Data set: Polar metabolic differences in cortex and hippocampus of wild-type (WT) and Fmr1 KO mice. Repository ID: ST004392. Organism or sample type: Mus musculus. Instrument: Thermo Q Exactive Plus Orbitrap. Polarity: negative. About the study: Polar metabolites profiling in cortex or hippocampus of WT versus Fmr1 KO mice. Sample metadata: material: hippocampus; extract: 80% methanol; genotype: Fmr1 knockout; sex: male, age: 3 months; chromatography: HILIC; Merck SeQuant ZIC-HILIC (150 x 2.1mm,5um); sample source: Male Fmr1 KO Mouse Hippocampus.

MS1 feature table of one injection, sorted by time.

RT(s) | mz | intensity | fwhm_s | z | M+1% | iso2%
312 | 110.035 | 1.4e5 | 9 | - | - | -
312 | 95.024 | 1.4e5 | 6 | - | - | -
312 | 93.008 | 1.3e5 | 7 | - | - | -
312 | 138.066 | 1.3e5 | 6 | - | - | -
312 | 146.035 | 1.2e5 | 7 | - | - | -
312 | 210.078 | 1.1e5 | 6 | - | - | -
312 | 173.046 | 1.1e5 | 7 | - | - | -
312 | 197.005 | 1.1e5 | 21 | - | - | -
312 | 134.071 | 1.1e5 | 6 | - | - | -
312 | 137.034 | 1.1e5 | 13 | - | - | -
312 | 160.051 | 1.1e5 | 7 | - | - | -
312 | 213.089 | 1.1e5 | 7 | - | - | -
312 | 135.055 | 9.9e4 | 7 | - | - | -
312 | 184.062 | 9.8e4 | 7 | - | - | -
312 | 125.034 | 9.4e4 | 6 | - | - | -
312 | 116.024 | 9.1e4 | 7 | - | - | -
312 | 114.018 | 9.1e4 | 6 | - | - | -
312 | 225.089 | 8.7e4 | 6 | - | - | -
312 | 161.082 | 8.6e4 | 7 | - | - | -
312 | 183.067 | 7.4e4 | 10 | - | - | -
312 | 133.059 | 7.1e4 | 7 | - | - | -
312 | 166.061 | 6.8e4 | 7 | - | - | -
312 | 174.078 | 6.4e4 | 7 | - | - | -
312 | 200.093 | 6.0e4 | 7 | - | - | -
312 | 97.039 | 6.0e4 | 9 | - | - | -
312 | 151.050 | 5.7e4 | 20 | - | - | -
312 | 188.057 | 5.4e4 | 7 | - | - | -
312 | 241.084 | 5.0e4 | 4 | - | - | -
312 | 251.071 | 4.8e4 | 26 | - | - | -
312 | 142.040 | 4.8e4 | 9 | - | - | -
312 | 211.073 | 4.4e4 | 6 | - | - | -
312 | 239.105 | 4.2e4 | 5 | - | - | -
312 | 226.073 | 4.2e4 | 5 | - | - | -
312 | 113.034 | 4.1e4 | 33 | - | - | -
312 | 229.084 | 4.1e4 | 8 | - | - | -
312 | 78.958 | 3.8e4 | 24 | - | - | -
312 | 243.100 | 3.5e4 | 7 | - | - | -
312 | 199.097 | 3.5e4 | 9 | - | - | -
314 | 159.067 | 2.3e5 | 7 | - | - | -
314 | 91.039 | 1.9e5 | 21 | - | - | -
314 | 89.014 | 1.7e5 | 7 | - | - | -
314 | 337.016 | 7.2e4 | 17 | 1 | 7 | -
314 | 258.079 | 6.1e4 | 20 | 1 | 11 | -
314 | 135.035 | 5.7e4 | 9 | - | - | -
314 | 100.039 | 5.6e4 | 32 | - | - | -
314 | 119.060 | 5.3e4 | 9 | - | - | -
314 | 178.061 | 4.6e4 | 6 | - | - | -
314 | 135.019 | 4.2e4 | 6 | - | - | -
314 | 158.016 | 4.0e4 | 14 | - | - | -
314 | 331.008 | 3.3e4 | 15 | - | - | -
315 | 123.044 | 1.7e5 | 111 | - | - | -
315 | 213.078 | 8.2e4 | 232 | - | - | -
315 | 226.083 | 5.5e4 | 19 | - | - | -
315 | 165.018 | 4.9e4 | 66 | - | - | -
315 | 315.034 | 1.5e5 | 14 | 1 | 15 | -
315 | 346.119 | 6.7e4 | 17 | - | - | -
317 | 115.075 | 2.8e5 | 69 | - | - | -
317 | 188.060 | 2.7e5 | 19 | - | - | -
317 | 71.012 | 2.1e5 | 11 | - | - | -
317 | 136.027 | 1.2e5 | 20 | - | - | -
317 | 350.109 | 1.0e5 | 33 | 1 | 16 | -
317 | 172.986 | 9.0e4 | 23 | - | - | -
317 | 309.026 | 9.0e4 | 11 | 1 | 19 | -
317 | 162.957 | 4.4e4 | 58 | - | - | -
317 | 360.072 | 3.4e4 | 33 | - | - | -
318 | 289.986 | 6.0e4 | 20 | 1 | 30 | -
318 | 258.921 | 5.0e4 | 23 | - | - | -
318 | 96.968 | 4.5e4 | 26 | - | - | -
318 | 77.968 | 3.7e4 | 23 | - | - | -
318 | 329.037 | 4.6e4 | 10 | - | - | -
319 | 121.028 | 3.2e5 | 26 | - | - | -
319 | 269.979 | 2.4e5 | 21 | - | - | -
319 | 287.990 | 1.4e5 | 20 | - | - | -
319 | 223.039 | 1.1e5 | 17 | - | - | -
319 | 342.567 | 6.1e4 | 19 | - | - | -
319 | 103.058 | 4.3e4 | 6 | - | - | -
319 | 247.045 | 3.9e4 | 13 | - | - | -
319 | 324.075 | 3.5e4 | 23 | - | - | -
319 | 100.984 | 3.4e4 | 23 | - | - | -
321 | 306.058 | 2.2e5 | 3 | - | - | -
321 | 131.090 | 1.9e5 | 33 | - | - | -
321 | 218.103 | 1.7e5 | 6 | - | - | -
321 | 364.107 | 9.7e4 | 4 | - | - | -
321 | 110.999 | 8.2e4 | 65 | - | - | -
321 | 220.008 | 8.2e4 | 4 | - | - | -
321 | 90.970 | 6.4e4 | 6 | - | - | -
321 | 89.037 | 6.3e4 | 7 | - | - | -
321 | 232.924 | 5.4e4 | 6 | - | - | -
321 | 89.009 | 3.8e4 | 13 | - | - | -
322 | 115.020 | 3.1e5 | 21 | - | - | -
322 | 89.015 | 2.5e5 | 9 | - | - | -
322 | 133.030 | 4.8e4 | 19 | - | - | -
322 | 175.115 | 4.7e4 | 201 | - | - | -
322 | 925.717 | 4.0e4 | 14 | - | - | -
322 | 229.084 | 4.0e4 | 8 | - | - | -
322 | 330.131 | 3.6e4 | 24 | - | - | -
323 | 366.963 | 4.0e4 | 19 | - | - | -
324 | 192.001 | 9.7e4 | 17 | - | - | -
324 | 226.968 | 3.9e4 | 16 | - | - | -
324 | 288.108 | 3.6e4 | 11 | - | - | -
325 | 192.997 | 2.8e5 | 20 | - | - | -
325 | 686.142 | 7.5e4 | 53 | 1 | 28 | 8
325 | 114.023 | 6.1e4 | 21 | - | - | -
325 | 291.089 | 5.2e4 | 13 | 1 | 12 | -
325 | 348.953 | 4.5e4 | 23 | 1 | 35 | -
325 | 425.094 | 1.1e5 | 10 | 1 | 19 | -
327 | 133.040 | 1.2e5 | 9 | - | - | -
327 | 214.073 | 9.7e4 | 7 | - | - | -
327 | 225.089 | 9.3e4 | 3 | - | - | -
327 | 188.048 | 8.0e4 | 16 | - | - | -
327 | 253.084 | 4.8e4 | 4 | - | - | -
327 | 227.105 | 4.8e4 | 4 | - | - | -
327 | 290.983 | 4.7e4 | 20 | - | - | -
327 | 230.104 | 4.6e4 | 4 | - | - | -
327 | 151.050 | 4.5e4 | 10 | - | - | -
327 | 72.992 | 4.4e4 | 9 | - | - | -
327 | 240.089 | 4.0e4 | 7 | - | - | -
327 | 255.100 | 3.8e4 | 13 | - | - | -
327 | 222.078 | 3.8e4 | 4 | - | - | -
327 | 239.105 | 3.7e4 | 13 | - | - | -
327 | 135.944 | 3.6e4 | 65 | - | - | -
327 | 224.094 | 3.3e4 | 4 | - | - | -
327 | 244.084 | 3.3e4 | 4 | - | - | -
328 | 89.017 | 1.9e5 | 6 | - | - | -
328 | 271.975 | 1.2e5 | 21 | 1 | 23 | -
328 | 217.035 | 7.7e4 | 26 | - | - | -
328 | 272.972 | 6.3e4 | 19 | - | - | -
328 | 233.083 | 4.7e4 | 13 | - | - | -
328 | 372.105 | 4.3e4 | 10 | 1 | 12 | -
328 | 250.145 | 3.4e4 | 20 | - | - | -
329 | 193.071 | 1.4e5 | 17 | - | - | -
329 | 82.040 | 1.2e5 | 39 | - | - | -
329 | 210.078 | 7.7e4 | 7 | - | - | -
329 | 231.098 | 6.2e4 | 22 | - | - | -
329 | 261.079 | 5.7e4 | 16 | - | - | -
329 | 201.113 | 4.4e4 | 55 | - | - | -
329 | 74.991 | 3.7e4 | 19 | - | - | -
329 | 96.008 | 3.6e4 | 6 | - | - | -
329 | 241.084 | 3.6e4 | 6 | - | - | -
330 | 364.095 | 7.1e4 | 13 | - | - | -
331 | 157.051 | 3.1e5 | 9 | - | - | -
331 | 175.062 | 1.5e5 | 10 | - | - | -
331 | 186.078 | 1.5e5 | 7 | - | - | -
331 | 122.035 | 1.4e5 | 9 | - | - | -
331 | 172.062 | 1.3e5 | 16 | - | - | -
331 | 124.050 | 1.2e5 | 7 | - | - | -
331 | 198.078 | 1.2e5 | 7 | - | - | -
331 | 160.051 | 1.0e5 | 7 | - | - | -
331 | 189.077 | 9.3e4 | 7 | - | - | -
331 | 93.008 | 7.7e4 | 7 | - | - | -
331 | 213.089 | 7.1e4 | 6 | - | - | -
331 | 190.072 | 6.3e4 | 7 | - | - | -
331 | 184.062 | 6.1e4 | 7 | - | - | -
331 | 228.089 | 5.8e4 | 4 | - | - | -
331 | 86.023 | 5.8e4 | 40 | - | - | -
331 | 187.054 | 5.0e4 | 6 | - | - | -
331 | 174.066 | 5.0e4 | 7 | - | - | -
331 | 158.071 | 4.6e4 | 6 | - | - | -
331 | 97.039 | 3.7e4 | 6 | - | - | -
331 | 199.097 | 3.5e4 | 33 | - | - | -
331 | 135.044 | 3.5e4 | 11 | - | - | -
331 | 243.100 | 3.5e4 | 13 | - | - | -
331 | 223.073 | 3.4e4 | 9 | - | - | -
331 | 126.030 | 3.3e4 | 16 | - | - | -
331 | 235.039 | 9.3e4 | 20 | - | - | -
331 | 461.079 | 4.4e4 | 12 | 1 | 19 | -
332 | 138.019 | 4.8e4 | 17 | - | - | -
333 | 365.091 | 2.5e5 | 14 | 1 | 16 | 2
334 | 329.048 | 6.1e4 | 39 | - | - | -
334 | 247.063 | 4.5e4 | 9 | - | - | -
334 | 492.171 | 4.4e4 | 14 | 1 | 26 | -
334 | 470.189 | 4.0e4 | 16 | - | - | -
334 | 760.252 | 3.6e4 | 13 | - | - | -
335 | 152.001 | 3.0e5 | 14 | - | - | -
337 | 129.018 | 2.0e5 | 21 | - | - | -
337 | 196.072 | 9.1e4 | 22 | - | - | -
337 | 96.055 | 5.3e4 | 12 | - | - | -
337 | 307.105 | 4.0e4 | 16 | - | - | -
337 | 306.058 | 3.8e4 | 14 | - | - | -
337 | 196.062 | 3.8e4 | 6 | - | - | -
337 | 281.089 | 3.4e4 | 19 | - | - | -
337 | 144.110 | 3.3e4 | 49 | - | - | -
338 | 237.091 | 1.2e5 | 27 | - | - | -
338 | 738.271 | 4.4e4 | 10 | - | - | -
338 | 137.060 | 4.3e4 | 23 | - | - | -
338 | 351.056 | 3.9e4 | 24 | - | - | -
339 | 148.043 | 2.4e5 | 11 | - | - | -
339 | 129.037 | 1.8e5 | 17 | - | - | -
339 | 218.086 | 9.9e4 | 27 | - | - | -
341 | 89.020 | 1.3e5 | 7 | - | - | -
341 | 478.162 | 1.2e5 | 27 | - | - | -
341 | 322.114 | 1.2e5 | 26 | - | - | -
341 | 97.039 | 4.4e4 | 33 | - | - | -
341 | 133.065 | 3.2e4 | 9 | - | - | -
341 | 302.000 | 3.8e4 | 35 | - | - | -
342 | 267.029 | 3.6e4 | 7 | - | - | -
342 | 307.053 | 3.6e4 | 29 | - | - | -
342 | 166.065 | 3.3e4 | 154 | - | - | -
344 | 305.029 | 6.6e4 | 29 | - | - | -
344 | 293.070 | 5.0e4 | 22 | - | - | -
